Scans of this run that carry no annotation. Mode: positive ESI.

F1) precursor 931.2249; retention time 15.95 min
223.054 | 41%
253.109 | 38%
297.080 | 43%
299.042 | 36%
311.141 | 48%
355.063 | 59%
356.068 | 100%
357.069 | 80%
709.652 | 39%
753.442 | 72%

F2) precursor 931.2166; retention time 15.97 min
98.133 | 3%
175.036 | 5%
342.036 | 3%
355.067 | 9%
356.076 | 3%
431.089 | 3%
931.203 | 100%

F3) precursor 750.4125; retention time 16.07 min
148.996 | 8%
149.997 | 4%
184.890 | 3%
325.208 | 4%
451.237 | 3%
453.240 | 5%
473.202 | 6%
475.219 | 5%
505.350 | 3%
599.494 | 4%
621.489 | 10%
622.478 | 5%
695.350 | 3%
709.379 | 100%
710.383 | 50%
711.383 | 44%
712.382 | 13%
748.462 | 4%
748.494 | 5%

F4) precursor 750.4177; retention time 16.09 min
148.997 | 7%
325.217 | 3%
451.216 | 5%
453.239 | 3%
473.203 | 6%
475.217 | 3%
601.509 | 4%
622.496 | 6%
649.530 | 2%
664.508 | 2%
693.346 | 4%
694.360 | 2%
709.272 | 4%
709.380 | 100%
710.295 | 3%
710.386 | 42%
711.294 | 3%
711.378 | 57%
712.302 | 3%
712.379 | 18%
747.474 | 5%
750.417 | 5%

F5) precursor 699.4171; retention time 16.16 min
112.074 | 4%
148.999 | 4%
226.949 | 6%
327.009 | 4%
339.160 | 4%
697.551 | 4%
699.414 | 100%

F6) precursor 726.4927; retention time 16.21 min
109.105 | 2%
119.087 | 2%
263.233 | 3%
337.265 | 3%
439.180 | 2%
535.293 | 4%
536.305 | 3%
552.321 | 3%
553.325 | 2%
591.359 | 8%
592.365 | 3%
597.474 | 2%
599.503 | 9%
600.493 | 3%
608.392 | 3%
647.422 | 21%
648.427 | 10%
649.438 | 3%
685.432 | 100%
686.439 | 43%
687.436 | 11%
688.453 | 2%

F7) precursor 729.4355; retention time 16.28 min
95.085 | 5%
123.116 | 5%
131.090 | 5%
134.982 | 19%
152.994 | 7%
451.238 | 5%
591.357 | 9%
597.489 | 10%
601.518 | 5%
619.470 | 21%
620.479 | 6%
647.426 | 9%
648.418 | 5%
683.349 | 4%
683.414 | 15%
684.412 | 6%
685.363 | 7%
685.434 | 100%
686.436 | 89%
687.444 | 19%
688.443 | 10%
729.429 | 76%

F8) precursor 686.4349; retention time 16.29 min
181.080 | 2%
223.061 | 2%
225.043 | 2%
299.052 | 3%
355.069 | 3%
438.271 | 2%
686.440 | 100%

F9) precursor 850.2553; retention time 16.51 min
167.058 | 15%
223.065 | 22%
239.095 | 7%
281.050 | 14%
285.009 | 39%
286.013 | 11%
297.080 | 9%
299.061 | 65%
300.060 | 10%
355.029 | 8%
355.069 | 100%
356.072 | 43%
357.067 | 16%
359.027 | 46%
360.027 | 9%
371.100 | 31%
372.097 | 7%
373.090 | 13%
374.089 | 10%
415.044 | 7%
429.090 | 27%
430.090 | 19%

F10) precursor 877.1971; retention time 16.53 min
136.998 | 3%
211.015 | 4%
285.039 | 3%
359.055 | 31%
360.062 | 5%
361.050 | 7%
433.073 | 30%
434.076 | 8%
435.076 | 4%
467.099 | 37%
468.101 | 15%
469.102 | 13%
470.108 | 4%
541.120 | 100%
542.119 | 47%
543.120 | 24%
544.121 | 5%
615.136 | 9%
616.155 | 6%
617.135 | 4%
874.157 | 3%
875.175 | 3%

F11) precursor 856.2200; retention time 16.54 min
167.054 | 26%
223.064 | 39%
225.045 | 21%
283.048 | 18%
285.011 | 38%
287.002 | 28%
299.068 | 49%
300.065 | 26%
301.058 | 40%
355.073 | 87%
356.070 | 100%
357.069 | 91%
358.067 | 48%
359.029 | 38%
360.027 | 22%
361.032 | 21%
371.105 | 24%
372.103 | 27%
374.102 | 19%
429.092 | 19%
430.087 | 29%
431.087 | 24%

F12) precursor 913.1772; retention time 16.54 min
855.032 | 4%
855.206 | 100%
856.209 | 46%
857.204 | 40%
858.205 | 13%
859.196 | 8%

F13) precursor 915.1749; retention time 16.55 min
541.111 | 4%
542.115 | 4%
855.031 | 3%
855.135 | 11%
855.204 | 100%
856.109 | 3%
856.205 | 92%
857.071 | 4%
857.206 | 76%
858.205 | 39%
859.200 | 16%
860.213 | 7%
915.189 | 5%

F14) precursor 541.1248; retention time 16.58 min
169.046 | 4%
193.090 | 4%
209.076 | 5%
237.116 | 4%
252.270 | 6%
256.262 | 8%
264.264 | 7%
265.286 | 3%
274.268 | 4%
283.260 | 4%
284.293 | 6%
299.065 | 6%
301.059 | 5%
309.158 | 3%
311.295 | 15%
346.959 | 3%
541.124 | 100%

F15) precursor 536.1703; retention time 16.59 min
147.066 | 15%
149.044 | 13%
167.055 | 38%
223.062 | 15%
225.040 | 12%
239.095 | 14%
264.268 | 12%
281.047 | 20%
282.280 | 17%
299.061 | 100%
300.059 | 20%
301.058 | 14%
318.796 | 12%
326.963 | 14%
336.800 | 15%
343.824 | 13%
344.975 | 26%
363.793 | 16%
379.807 | 10%
381.799 | 22%
415.031 | 11%
426.799 | 13%

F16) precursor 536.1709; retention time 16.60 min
147.067 | 9%
149.045 | 21%
167.055 | 46%
168.056 | 10%
239.094 | 7%
281.050 | 18%
282.052 | 11%
282.279 | 9%
283.049 | 7%
285.816 | 8%
299.061 | 100%
300.062 | 22%
301.059 | 12%
326.964 | 10%
327.967 | 9%
336.804 | 19%
342.015 | 6%
344.975 | 21%
359.030 | 7%
381.804 | 8%
408.789 | 14%
426.796 | 15%

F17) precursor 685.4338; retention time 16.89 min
123.041 | 2%
209.076 | 2%
319.145 | 2%
683.372 | 3%
685.433 | 100%

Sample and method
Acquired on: maXis
Study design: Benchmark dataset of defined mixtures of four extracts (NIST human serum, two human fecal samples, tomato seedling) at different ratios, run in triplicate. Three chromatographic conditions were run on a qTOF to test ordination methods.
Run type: blank
Project: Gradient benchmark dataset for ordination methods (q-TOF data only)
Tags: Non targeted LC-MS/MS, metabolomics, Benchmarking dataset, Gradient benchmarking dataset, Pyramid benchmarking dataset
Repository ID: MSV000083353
